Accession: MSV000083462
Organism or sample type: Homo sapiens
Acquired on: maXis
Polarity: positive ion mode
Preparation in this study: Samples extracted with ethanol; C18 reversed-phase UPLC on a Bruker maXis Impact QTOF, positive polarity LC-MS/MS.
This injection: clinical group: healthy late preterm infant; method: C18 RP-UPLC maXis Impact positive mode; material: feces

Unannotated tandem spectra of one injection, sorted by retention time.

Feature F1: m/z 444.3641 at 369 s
very strong: 444.3641. strong: 85.0292. medium: 144.1019 / 367.2809. weak: 86.0327 / 95.0853 / 109.1012 / 121.1016 / 132.0099 / 135.1166 / 139.1105 / 145.1013 / 149.0597 / 149.0950 / 153.1289 / 165.0902 / 177.0900 / 201.1491 / 241.1443 / 247.2386 / 265.2516 / 269.1741 / 283.1881 / 297.2046 / 368.2839 / 373.2236 / 441.1824 / 442.1819.

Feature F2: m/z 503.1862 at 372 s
very strong: 149.0589. medium: 105.0336 / 150.0627. weak: 193.0844.

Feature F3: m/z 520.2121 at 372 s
very strong: 149.0589. medium: 105.0335 / 150.0622. weak: 99.0446 / 184.0716 / 193.0843 / 337.1232.

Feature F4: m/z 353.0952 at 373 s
very strong: 233.0768. medium: 221.1525 / 234.0770 / 296.2543 / 351.2057. weak: 95.0851 / 121.1001 / 125.0949 / 128.1422 / 130.0520 / 135.1148 / 137.0002 / 142.1344 / 142.1593 / 147.1153 / 149.0575 / 153.1242 / 197.0085 / 199.0655 / 215.0184 / 229.0806 / 231.0693 / 247.0809 / 261.1008 / 278.2423 / 291.2354 / 319.2264 / 337.2025.

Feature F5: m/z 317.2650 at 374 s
very strong: 149.0588. strong: 105.0335. medium: 150.0620. weak: 81.0707 / 95.0858 / 109.1015.

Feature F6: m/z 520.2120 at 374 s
very strong: 149.0589. medium: 105.0339 / 150.0621 / 163.0756 / 184.0705 / 517.3077. weak: 99.0442 / 145.1003 / 193.0839 / 261.1009 / 305.0908 / 337.1280 / 337.2717 / 518.2639 / 518.3168.

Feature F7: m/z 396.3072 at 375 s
very strong: 85.0291 / 396.3068. medium: 144.1011. weak: 81.0700 / 86.0322 / 91.0550 / 95.0856 / 97.0998 / 107.0846 / 109.1006 / 119.0850 / 121.1015 / 123.1168 / 133.1009 / 135.1178 / 147.1158 / 149.0582 / 151.1124 / 161.1340 / 175.1456 / 206.1535 / 217.1944 / 235.2049 / 277.1035 / 355.2130.

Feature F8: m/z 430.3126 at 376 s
very strong: 130.0492 / 148.0596. medium: 84.0449 / 102.0551. weak: 109.1007 / 121.1012 / 131.0521 / 135.1159 / 149.0620 / 247.2384 / 265.2502.

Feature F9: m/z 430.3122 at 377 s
very strong: 130.0494 / 148.0594. medium: 84.0451 / 102.0548. weak: 81.0707 / 83.0865 / 95.0854 / 121.0996 / 131.0528 / 135.1166 / 149.0629 / 247.2406 / 265.2503.

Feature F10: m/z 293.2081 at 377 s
very strong: 151.1104 / 293.2087. medium: 95.0491 / 149.0950. weak: 81.0343 / 81.0691 / 91.0548 / 93.0693 / 95.0861 / 105.0697 / 107.0492 / 107.0861 / 109.0619 / 109.0999 / 121.0649 / 121.1000 / 123.1157 / 125.0961 / 131.0838 / 133.0979 / 135.1174 / 147.0811 / 151.0814 / 152.1147 / 163.1114 / 165.1249 / 177.1247 / 291.1885.

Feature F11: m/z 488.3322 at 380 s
very strong: 85.0291 / 488.3320. medium: 144.1013 / 145.0485 / 419.1749. weak: 81.0716 / 86.0322 / 93.0707 / 95.0863 / 107.0844 / 109.1001 / 117.0686 / 119.0848 / 121.0993 / 131.0841 / 133.1006 / 135.1174 / 143.0838 / 145.1029 / 204.1207 / 271.1132 / 420.1774 / 437.1825 / 438.1819.

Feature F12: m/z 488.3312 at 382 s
very strong: 271.1128 / 488.3319. strong: 85.0291 / 419.1752 / 437.1808. medium: 125.0950 / 144.1003 / 145.0479 / 272.1147 / 401.1610 / 420.1729. weak: 86.0342 / 93.0703 / 95.0510 / 107.0866 / 109.1001 / 117.0676 / 119.0873 / 121.1031 / 133.0998 / 137.0943 / 175.1453 / 204.1243 / 383.1455 / 438.1765 / 442.1883 / 485.2911 / 485.3313.

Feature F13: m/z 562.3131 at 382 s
very strong: 562.3133. medium: 144.1010 / 351.1163. weak: 85.0298 / 91.0534 / 93.0705 / 95.0856 / 105.0693 / 107.0850 / 117.0702 / 119.0867 / 130.0857 / 131.0859 / 133.1004 / 145.0993 / 147.1168 / 148.0958 / 157.1017 / 171.1153 / 173.1294 / 227.1282 / 233.0779 / 274.1053 / 472.3373 / 473.3419 / 559.3144 / 559.3734 / 560.3166.

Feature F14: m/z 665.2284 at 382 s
very strong: 337.1010 / 351.1159. medium: 338.1044 / 352.1200.

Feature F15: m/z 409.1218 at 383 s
very strong: 409.1191. medium: 405.1542. weak: 95.0849 / 105.0716 / 130.0490 / 149.0570 / 277.2146 / 327.1571 / 371.1602 / 407.2280.

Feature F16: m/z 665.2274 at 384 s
very strong: 337.1004 / 351.1155. medium: 338.1034 / 352.1196. weak: 353.1191 / 663.4192.

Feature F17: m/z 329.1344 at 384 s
very strong: 149.0584. strong: 105.0329 / 119.0482 / 163.0738. weak: 120.0515 / 150.0613 / 164.0754.

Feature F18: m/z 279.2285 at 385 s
very strong: 95.0856. strong: 81.0706 / 109.1005. medium: 67.0555 / 93.0700 / 107.0849 / 123.1154. weak: 79.0551 / 91.0544 / 96.0895 / 105.0468 / 105.0697 / 119.0830 / 121.0992 / 131.0845 / 133.1002 / 135.1157 / 137.1314 / 145.0988 / 147.1165 / 149.1297 / 159.1164 / 279.2292.

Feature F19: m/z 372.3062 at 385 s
very strong: 85.0288. strong: 372.3062. medium: 144.1001 / 313.2325. weak: 86.0322 / 95.0841 / 109.1005 / 211.2031.

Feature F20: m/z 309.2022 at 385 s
very strong: 193.1205. medium: 123.0428 / 194.1246. weak: 81.0329 / 151.1093 / 165.0901 / 179.1048.

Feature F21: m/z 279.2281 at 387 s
very strong: 81.0703 / 95.0854. strong: 109.1011. medium: 67.0555 / 79.0546 / 93.0691 / 105.0327 / 121.0994 / 123.1155 / 131.0833 / 197.0095 / 215.0190. weak: 91.0540 / 96.0889 / 105.0699 / 107.0843 / 119.0855 / 135.1173 / 137.0934 / 137.1307 / 149.0590 / 149.1320 / 161.1312 / 163.0250 / 173.1289 / 179.0007 / 181.0382 / 279.2272.

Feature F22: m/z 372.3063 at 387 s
very strong: 85.0287. strong: 372.3045. medium: 144.1011 / 149.0578 / 313.2320. weak: 86.0328 / 105.0335 / 123.1171 / 211.2031.

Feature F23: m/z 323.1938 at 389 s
very strong: 136.9985. medium: 109.0042 / 155.0088. weak: 138.0023 / 211.0709.

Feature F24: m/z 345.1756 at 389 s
very strong: 105.0328 / 163.0736 / 345.1752. strong: 289.1143. medium: 233.0516. weak: 79.0539 / 91.0561 / 95.0486 / 95.0848 / 106.0349 / 117.0701 / 134.0454 / 149.0544 / 155.0867 / 158.9786 / 164.0621 / 164.0768 / 169.1009 / 215.0411 / 290.1198 / 329.2019.

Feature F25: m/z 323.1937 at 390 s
very strong: 136.9985. medium: 109.0043 / 155.0088. weak: 138.0018 / 211.0687.

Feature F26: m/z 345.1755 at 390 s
very strong: 105.0327 / 163.0737. strong: 345.1741. medium: 164.0760 / 289.1132. weak: 95.0836 / 105.0694 / 106.0355 / 117.0666 / 119.0853 / 131.0865 / 133.0993 / 215.0381 / 233.0487.

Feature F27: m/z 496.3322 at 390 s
very strong: 184.0710. medium: 104.1063 / 496.3327. weak: 86.0964 / 124.9984 / 185.0747 / 313.2695 / 478.3233.

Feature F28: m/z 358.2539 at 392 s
very strong: 130.0484 / 148.0581. strong: 84.0448 / 102.0549. medium: 95.0839 / 105.0328 / 163.0730. weak: 81.0714 / 109.1007 / 121.1007 / 131.0511 / 149.0966 / 201.1610 / 229.1540 / 247.1648 / 275.1561 / 293.2064 / 356.2762.

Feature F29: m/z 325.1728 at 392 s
very strong: 156.9877. strong: 98.9837 / 138.9774. medium: 110.9839 / 136.9987. weak: 149.0583 / 155.0072 / 213.0477.

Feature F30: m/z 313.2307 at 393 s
very strong: 149.0581. strong: 105.0328. medium: 313.2312. weak: 125.0595 / 150.0618.

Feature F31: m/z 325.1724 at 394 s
very strong: 156.9875. strong: 98.9841 / 138.9765. medium: 105.0359 / 110.9827 / 121.1009 / 136.9998 / 215.0196. weak: 81.0707 / 95.0862 / 105.0683 / 107.0861 / 109.0653 / 109.0985 / 117.0687 / 119.0836 / 129.0698 / 131.0827 / 133.1019 / 147.1160 / 149.0586 / 155.0099 / 155.1052 / 163.0724 / 197.0083 / 213.0497.

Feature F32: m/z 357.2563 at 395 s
very strong: 163.0737 / 357.2559. strong: 105.0328. weak: 164.0769.

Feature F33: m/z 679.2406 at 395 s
very strong: 337.0994. strong: 365.1302. medium: 338.1025 / 366.1338. weak: 335.1848 / 353.1950.

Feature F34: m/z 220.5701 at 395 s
very strong: 105.0333 / 215.0196. strong: 178.9990 / 197.0108. medium: 77.0404 / 95.0491 / 150.9808 / 160.9874 / 168.9938. weak: 56.9683 / 106.0384 / 126.9830 / 132.9725 / 151.9881 / 166.9995 / 198.0110 / 199.0113 / 209.0213 / 216.0237.

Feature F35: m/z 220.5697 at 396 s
very strong: 105.0341 / 215.0199. strong: 178.9994 / 197.0091. medium: 77.0386 / 95.0479 / 150.9817 / 160.9907 / 168.9914. weak: 78.0435 / 106.0368 / 116.9990 / 137.0597 / 147.9789 / 148.9864 / 151.9861 / 161.9898 / 180.0018 / 198.0148 / 216.0245 / 219.0109.

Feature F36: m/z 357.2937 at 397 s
very strong: 105.0325 / 163.0733. weak: 83.0851 / 95.0861 / 97.1017 / 106.0360 / 107.0846 / 109.0996 / 121.0994 / 135.1156 / 149.1318 / 164.0772 / 247.2366 / 265.2469 / 339.2846.

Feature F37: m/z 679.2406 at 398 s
very strong: 337.0994. strong: 365.1301. medium: 338.1028 / 366.1331. weak: 335.2129 / 676.3940 / 676.8929.

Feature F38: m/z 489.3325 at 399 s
very strong: 489.3309. medium: 314.2711 / 419.1713 / 437.1860 / 487.3187. weak: 85.0277 / 95.0479 / 95.0854 / 105.0694 / 119.0844 / 121.0995 / 125.0937 / 133.0991 / 145.0508 / 147.1159 / 149.0567 / 161.0947 / 171.1120 / 215.1479 / 227.1248 / 313.2629 / 315.2726 / 401.1638 / 402.1616 / 420.1753 / 438.1877 / 486.2712 / 486.3101.

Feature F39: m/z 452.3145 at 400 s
very strong: 155.0686. strong: 163.1306. medium: 89.0599 / 111.0431 / 145.1203 / 156.0719 / 157.0847 / 173.0783 / 217.1031 / 255.1555 / 317.1911. weak: 101.0959 / 107.0690 / 164.1345 / 261.1292 / 318.1946.

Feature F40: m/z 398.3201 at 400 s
very strong: 85.0285 / 398.3200. medium: 144.0994 / 339.2471. weak: 86.0301 / 109.1011 / 118.0849 / 121.0998 / 135.1140 / 149.1310 / 219.2049 / 237.2183 / 340.2547.

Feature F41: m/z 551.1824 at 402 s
very strong: 149.0579. medium: 105.0327 / 150.0613. weak: 193.0832.

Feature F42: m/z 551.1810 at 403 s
very strong: 149.0577. medium: 105.0327. weak: 150.0611 / 163.0729 / 193.0832.

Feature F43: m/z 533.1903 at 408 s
very strong: 105.0323 / 163.0726 / 362.1207 / 503.1274. strong: 399.1036. medium: 149.0572 / 164.0758 / 215.0184 / 301.1036 / 381.0930 / 400.1064 / 504.1314 / 521.1362. weak: 106.0360 / 178.9985 / 197.0094 / 209.0615 / 249.0909 / 261.0727 / 319.0422 / 363.1228 / 505.1319 / 522.1409.

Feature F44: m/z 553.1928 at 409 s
very strong: 553.1930. medium: 333.0881 / 431.1573. weak: 105.0323 / 106.0472 / 125.0934 / 149.0579 / 163.0724 / 164.0757 / 227.1216 / 233.0721 / 293.2097 / 334.0923 / 432.1631.

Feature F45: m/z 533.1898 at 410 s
very strong: 163.0724 / 362.1202 / 503.1270. strong: 105.0321 / 399.1026 / 521.1360. medium: 164.0762 / 215.0191 / 301.1031 / 319.0414 / 381.0933 / 400.1064 / 504.1310. weak: 106.0356 / 149.0574 / 178.9991 / 197.0083 / 209.0616 / 249.0910 / 261.0730 / 363.1231 / 382.0958 / 505.1327 / 522.1399.

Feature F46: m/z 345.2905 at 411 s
very strong: 105.0317 / 163.0715. medium: 164.0748. weak: 106.0351.

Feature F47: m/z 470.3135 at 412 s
very strong: 85.0273 / 470.3127. medium: 91.0532 / 93.0682 / 95.0840 / 105.0671 / 107.0827 / 109.1009 / 117.0673 / 119.0819 / 129.0660 / 131.0822 / 133.0972 / 144.0986 / 145.0988 / 147.1132 / 159.1124 / 183.0590 / 411.2378 / 468.2800. weak: 79.0534 / 89.0584 / 135.0776 / 135.1155 / 163.0728 / 169.0990 / 171.1133 / 173.1265.

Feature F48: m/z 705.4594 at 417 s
very strong: 133.0889. strong: 89.0628 / 121.0679 / 177.1160 / 247.2103 / 291.2374 / 702.4272 / 702.9292. medium: 87.0472 / 102.0704 / 124.0841 / 144.0805 / 146.0973 / 147.0835 / 155.1036 / 165.0948 / 166.0946 / 221.1433 / 248.2134 / 407.2113 / 451.2377 / 703.4317. weak: 80.0575 / 85.1037 / 131.0729 / 292.2410 / 495.2660 / 703.9349.

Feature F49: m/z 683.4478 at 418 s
very strong: 133.0889 / 680.4122. strong: 89.0626 / 121.0677 / 177.1157 / 247.2106 / 291.2371 / 680.9155. medium: 87.0470 / 102.0707 / 124.0837 / 144.0801 / 146.0973 / 147.0839 / 155.1030 / 165.0940 / 166.0947 / 221.1422 / 248.2132 / 407.2108 / 451.2388 / 681.4176. weak: 80.0573 / 85.1041 / 149.0981 / 292.2405 / 495.2655 / 681.9161.

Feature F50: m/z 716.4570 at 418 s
very strong: 133.0890. strong: 89.0628 / 177.1155 / 247.2099 / 291.2370 / 451.2390. medium: 87.0468 / 121.0675 / 144.0804 / 147.0836 / 165.0945 / 166.0942 / 175.1006 / 188.1070 / 221.1422 / 248.2144 / 292.2405 / 407.2118 / 495.2642 / 691.4061 / 713.4257. weak: 85.1039 / 149.0996 / 155.1037 / 363.1841 / 452.2436 / 539.2909 / 691.9039.

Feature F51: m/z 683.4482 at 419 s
very strong: 133.0898 / 680.4169. strong: 89.0632 / 121.0681 / 177.1170 / 247.2112 / 291.2389 / 680.9193 / 681.4200. medium: 85.1049 / 87.0476 / 102.0712 / 124.0850 / 144.0815 / 146.0983 / 147.0846 / 149.0999 / 155.1039 / 165.0951 / 166.0956 / 221.1440 / 248.2148 / 407.2137 / 451.2394 / 495.2672 / 681.9241. weak: 163.1163 / 292.2422.
